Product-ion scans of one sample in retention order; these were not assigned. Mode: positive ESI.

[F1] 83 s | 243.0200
#m/z,Relative
70.066,2.6
90.977,4.7
97.008,8.2
106.951,3.7
107.967,3.9
120.024,2.6
130.008,49.2
148.019,100.0
149.023,3.7
150.982,3.0
168.993,2.6
178.977,3.4
196.987,3.7
203.053,13.0

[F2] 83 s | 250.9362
#m/z,Relative
121.029,27.3
131.071,9.4
149.003,10.4
151.018,8.0
168.967,9.9
174.985,14.6
179.013,12.5
184.980,100.0
196.962,20.8
200.919,6.6
211.144,11.3
215.014,8.0
227.926,20.7
228.912,5.0

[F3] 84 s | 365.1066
#m/z,Relative
90.977,6.9
91.981,0.8
139.073,0.9
151.073,8.5
158.965,0.8
169.083,2.4
184.962,0.7
184.980,3.8
185.042,5.4
203.053,14.9
229.029,0.9
247.040,1.0
347.096,2.6
365.106,100.0

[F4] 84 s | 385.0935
#m/z,Relative
145.008,49.8
157.008,22.1
163.018,54.0
175.018,37.7
187.019,38.8
203.053,18.1
205.029,82.5
229.029,74.2
247.039,100.0
259.039,31.9
265.050,75.4
289.050,22.8
307.061,18.5
356.999,30.4

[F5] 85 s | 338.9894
#m/z,Relative
85.029,6.0
90.978,12.1
104.993,11.1
139.073,6.2
151.073,11.3
158.997,11.0
177.007,7.5
187.019,17.8
192.993,15.5
203.054,9.8
221.003,7.1
236.956,100.0
278.967,24.2
337.111,16.4

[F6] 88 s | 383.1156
#m/z,Relative
145.008,12.8
157.008,4.9
163.018,9.3
175.018,6.4
187.019,9.0
203.053,100.0
204.056,6.7
205.029,19.1
229.029,18.2
247.039,24.1
259.039,8.0
265.050,18.4
289.050,5.6
307.060,4.8

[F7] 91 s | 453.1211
#m/z,Relative
149.012,5.0
151.073,11.8
173.092,8.3
175.028,7.7
177.034,5.6
205.029,6.8
223.049,19.9
231.048,100.0
232.049,7.4
233.046,6.2
245.063,13.8
247.081,4.5
255.120,4.5
265.024,5.1

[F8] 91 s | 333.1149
#m/z,Relative
105.037,3.5
151.073,3.3
176.969,4.1
185.023,7.0
202.986,4.0
203.053,4.2
215.052,4.7
243.048,5.4
271.079,4.6
287.073,6.1
317.084,38.1
331.063,14.1
331.100,93.8
333.115,100.0

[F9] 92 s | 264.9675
#m/z,Relative
61.012,18.6
130.050,2.9
142.951,6.9
144.948,2.7
176.970,10.9
181.061,3.3
186.940,3.9
197.092,5.6
202.969,3.5
203.969,9.1
204.965,100.0
205.966,11.6
206.962,9.0
264.968,2.7

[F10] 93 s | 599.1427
#m/z,Relative
259.013,6.1
289.054,5.2
291.070,9.1
303.069,95.3
303.103,5.2
304.073,12.2
305.083,7.2
317.084,6.6
319.036,4.8
319.065,100.0
319.100,15.8
320.068,13.7
331.063,7.3
331.100,12.6

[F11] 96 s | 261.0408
#m/z,Relative
86.097,4.2
105.038,73.9
137.955,6.5
154.947,4.0
155.965,4.9
156.963,4.5
197.043,9.2
197.092,100.0
198.096,10.4
199.955,7.8
202.969,9.5
243.048,8.0
259.079,10.7
261.040,9.4

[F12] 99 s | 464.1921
#m/z,Relative
151.073,7.0
195.001,7.7
221.016,9.7
221.117,100.0
222.120,15.0
273.028,17.7
277.143,8.1
291.039,13.3
308.995,9.9
318.130,6.8
331.063,6.8
404.168,8.3
446.181,15.2
447.110,9.5

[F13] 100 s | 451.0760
#m/z,Relative
79.022,15.0
86.097,11.7
131.002,24.5
149.012,69.9
151.073,11.6
167.023,16.6
223.049,67.0
231.017,22.8
233.033,15.1
249.028,72.5
259.012,43.7
277.023,100.0
277.058,12.5
449.124,25.5

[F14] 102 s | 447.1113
#m/z,Relative
79.022,21.6
150.951,14.5
165.938,30.0
167.954,43.4
183.949,21.4
185.965,100.0
221.117,28.7
223.980,49.4
237.941,14.2
267.970,54.5
285.981,20.4
327.123,17.3
331.064,12.1
447.107,30.7

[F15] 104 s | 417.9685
#m/z,Relative
150.951,15.6
157.011,100.0
165.938,20.1
167.954,24.6
180.961,8.5
183.949,15.7
185.965,50.5
223.980,42.7
239.016,71.4
257.027,13.4
267.970,12.7
317.030,11.3
345.079,9.5
345.118,11.0

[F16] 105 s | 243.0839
#m/z,Relative
84.960,5.6
86.061,1.1
86.097,1.2
125.071,1.5
132.066,1.2
158.025,1.8
162.974,5.7
164.969,1.4
180.985,7.1
181.047,8.0
181.097,41.2
181.987,1.1
182.980,1.4
243.084,100.0

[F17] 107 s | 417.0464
#m/z,Relative
139.000,5.8
150.951,9.4
157.011,100.0
165.938,12.8
167.954,15.7
183.949,10.4
185.965,27.0
223.980,24.8
239.016,70.1
257.027,14.6
267.970,6.8
317.031,13.5
345.079,8.0
345.118,11.9

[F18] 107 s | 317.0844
#m/z,Relative
159.007,43.5
162.974,44.5
180.984,76.9
185.043,9.2
195.007,11.2
195.063,7.3
198.995,9.0
213.018,30.0
219.010,7.8
227.053,21.6
241.012,100.0
243.047,9.1
301.054,24.4
317.085,53.7

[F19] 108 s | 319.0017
#m/z,Relative
159.007,33.1
162.974,39.4
180.984,67.3
185.043,9.0
198.995,7.8
213.018,16.0
219.010,8.6
227.053,25.6
240.988,9.7
241.012,100.0
242.015,7.2
301.054,25.5
317.084,18.0
317.120,17.8

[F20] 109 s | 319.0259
#m/z,Relative
159.007,34.6
162.974,35.7
180.984,66.7
185.043,9.9
198.995,8.2
213.017,17.5
219.010,8.1
227.053,25.1
240.988,8.6
241.012,100.0
242.014,7.9
301.053,25.0
317.083,19.5
317.120,11.8

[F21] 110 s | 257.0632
#m/z,Relative
134.956,28.2
150.951,24.4
152.951,5.9
152.967,22.6
154.967,10.4
168.962,11.1
178.946,79.9
180.944,5.0
184.097,11.8
195.960,5.1
196.957,100.0
197.959,5.8
198.956,12.7
257.063,20.0

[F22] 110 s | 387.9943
#m/z,Relative
79.022,14.3
117.055,15.0
127.039,4.7
145.050,4.6
150.951,5.5
157.011,31.5
179.954,5.2
191.954,12.5
209.965,100.0
210.967,8.3
211.961,6.4
213.037,4.0
227.975,19.4
239.017,19.4

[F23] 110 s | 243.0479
#m/z,Relative
70.066,7.0
84.960,34.0
102.971,7.3
158.025,6.6
162.974,49.5
164.969,10.0
180.984,91.5
181.047,100.0
181.097,88.0
181.988,11.5
182.980,18.0
184.977,8.1
198.995,9.2
243.046,48.7

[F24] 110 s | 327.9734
#m/z,Relative
129.055,7.6
134.979,4.9
145.050,4.5
148.956,5.2
150.951,100.0
152.989,4.8
168.962,51.7
206.977,8.6
207.000,8.0
232.979,16.6
250.966,11.4
250.990,16.5
268.977,4.4
287.074,6.5

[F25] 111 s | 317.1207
#m/z,Relative
159.007,30.3
162.974,33.2
180.984,61.8
185.043,10.1
195.063,8.5
198.995,7.9
213.017,16.5
219.010,8.6
227.053,28.7
240.988,9.6
241.012,100.0
243.047,8.7
301.054,23.5
317.120,35.5

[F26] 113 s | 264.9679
#m/z,Relative
61.012,22.3
105.037,12.7
119.053,9.4
142.951,29.5
144.948,12.4
176.970,12.2
186.940,17.3
188.937,9.7
192.962,5.3
203.969,9.7
204.966,100.0
205.966,11.7
206.948,7.1
206.963,8.3

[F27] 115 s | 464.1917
#m/z,Relative
107.050,4.5
151.039,11.1
179.034,9.4
189.091,6.6
202.072,5.4
221.117,100.0
222.121,14.8
226.071,6.2
276.076,5.3
277.144,8.2
404.170,9.8
429.154,5.0
446.181,16.4
447.183,5.5

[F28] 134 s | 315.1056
#m/z,Relative
70.066,3.4
72.082,3.3
115.037,9.0
117.055,5.0
153.053,4.9
174.991,6.7
185.042,3.8
193.002,4.8
215.052,3.5
224.090,4.1
243.048,78.6
244.051,7.7
299.073,3.8
315.105,100.0

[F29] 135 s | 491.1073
#m/z,Relative
86.097,4.0
101.060,4.5
116.986,3.9
117.055,5.0
173.012,13.9
191.023,38.7
209.034,8.0
257.063,100.0
258.067,9.9
273.028,14.2
275.044,4.9
289.060,6.4
291.039,34.8
489.190,5.1

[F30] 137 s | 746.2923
#m/z,Relative
55.961,2.3
57.037,2.2
295.013,2.8
295.961,2.7
334.141,3.3
669.241,18.0
670.241,4.8
687.253,100.0
688.256,36.0
689.262,4.4
728.281,4.1
746.290,62.7

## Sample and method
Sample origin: Fusarium fujikuroi
MS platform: Q Exactive
Run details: treatment: conditioned medium of R. solanacearum ΔrmyA mutant (no ralsolamycin); medium: low-nitrogen ICI medium (6 mM NH4NO3); material: culture extract
Study: Fusarium
